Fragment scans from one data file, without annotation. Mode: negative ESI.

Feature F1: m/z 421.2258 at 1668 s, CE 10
mz,intensity
421.2255,100
421.3674,16
421.3318,4
420.3547,1
420.2585,1
420.2871,1

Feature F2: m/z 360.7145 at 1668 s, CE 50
mz,intensity
126.9052,100
195.0663,23
360.7140,22
125.0610,11
205.0870,9
205.0508,5
179.0713,5
247.1336,5
223.0613,4
196.0738,4

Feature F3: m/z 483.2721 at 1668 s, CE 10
mz,intensity
483.2719,100
200.9544,4
366.9388,1
316.9418,1

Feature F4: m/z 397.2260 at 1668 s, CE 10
mz,intensity
397.2256,100
112.9847,1

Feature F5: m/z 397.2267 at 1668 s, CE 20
mz,intensity
397.2263,100
112.9855,1

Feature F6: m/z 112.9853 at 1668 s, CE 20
mz,intensity
68.9955,100
112.9853,5

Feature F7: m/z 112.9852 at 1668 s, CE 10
mz,intensity
68.9955,100
112.9852,68

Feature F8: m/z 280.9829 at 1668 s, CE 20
mz,intensity
280.9827,100
130.9924,2
263.1288,1
236.8170,1

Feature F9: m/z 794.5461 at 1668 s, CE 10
mz,intensity
303.2322,100
283.2636,24
744.5524,21
304.2358,10
508.3404,8
745.5563,6

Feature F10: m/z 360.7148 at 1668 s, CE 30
mz,intensity
79.9571,100
360.7142,69
126.9047,22
248.1050,13
317.1754,5
80.9647,5

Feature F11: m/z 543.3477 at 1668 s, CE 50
mz,intensity
163.1133,100
337.2174,58
219.1758,26
281.1551,16
513.3365,13
78.9598,13
307.2067,8
338.2208,8
164.1167,7
367.2284,6

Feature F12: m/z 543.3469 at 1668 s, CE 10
mz,intensity
543.3465,100
543.4412,16
543.4010,12
542.4324,3
543.0551,3
542.3883,2
543.4782,1

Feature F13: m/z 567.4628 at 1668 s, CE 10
mz,intensity
567.4619,100
566.4492,5
567.2932,1

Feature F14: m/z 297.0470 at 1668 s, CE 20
mz,intensity
297.0468,100
183.1390,17
281.0158,8
279.2324,4
149.0092,2
264.9843,2
184.0433,2
282.0156,1
127.0510,1
230.9855,1

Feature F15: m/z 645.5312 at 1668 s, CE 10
mz,intensity
645.5308,100
148.4015,2
148.3796,2
148.4154,1

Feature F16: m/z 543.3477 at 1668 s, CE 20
mz,intensity
543.3474,100
303.2327,1
148.9575,1

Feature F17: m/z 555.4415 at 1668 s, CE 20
mz,intensity
555.4408,100
331.2636,1

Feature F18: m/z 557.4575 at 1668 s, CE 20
mz,intensity
557.4572,100
294.8847,1
304.9138,1
482.4283,1

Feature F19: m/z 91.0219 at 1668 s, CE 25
mz,intensity
74.9906,100
59.9668,13
91.0219,11

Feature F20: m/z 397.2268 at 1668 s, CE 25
mz,intensity
397.2264,100
96.9605,1

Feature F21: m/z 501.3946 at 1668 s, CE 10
mz,intensity
501.3941,100
500.3810,3

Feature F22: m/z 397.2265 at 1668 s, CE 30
mz,intensity
397.2263,100
96.9605,4

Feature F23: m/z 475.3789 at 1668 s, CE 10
mz,intensity
475.3783,100
474.3662,7
474.2859,1

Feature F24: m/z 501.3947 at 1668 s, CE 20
mz,intensity
501.3942,100
483.3834,1
152.9954,1

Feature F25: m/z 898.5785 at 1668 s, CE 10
mz,intensity
112.9845,100

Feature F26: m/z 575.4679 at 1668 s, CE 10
mz,intensity
575.4669,100
574.4553,10

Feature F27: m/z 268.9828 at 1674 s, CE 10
mz,intensity
268.9826,100
118.9921,2
246.9808,1
126.9045,1

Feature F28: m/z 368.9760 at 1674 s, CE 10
mz,intensity
368.9757,100
168.9888,8
218.9856,4

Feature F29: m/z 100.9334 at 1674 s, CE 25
mz,intensity
100.9333,100
83.9307,8
73.0292,1
59.0135,1

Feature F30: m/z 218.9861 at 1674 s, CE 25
mz,intensity
218.9858,100
172.9764,9
89.0242,6
170.9607,3
190.9868,3
159.0225,3
79.9568,1
205.0862,1
125.0601,1
198.9816,1

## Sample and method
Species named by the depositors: Homo sapiens
Dataset: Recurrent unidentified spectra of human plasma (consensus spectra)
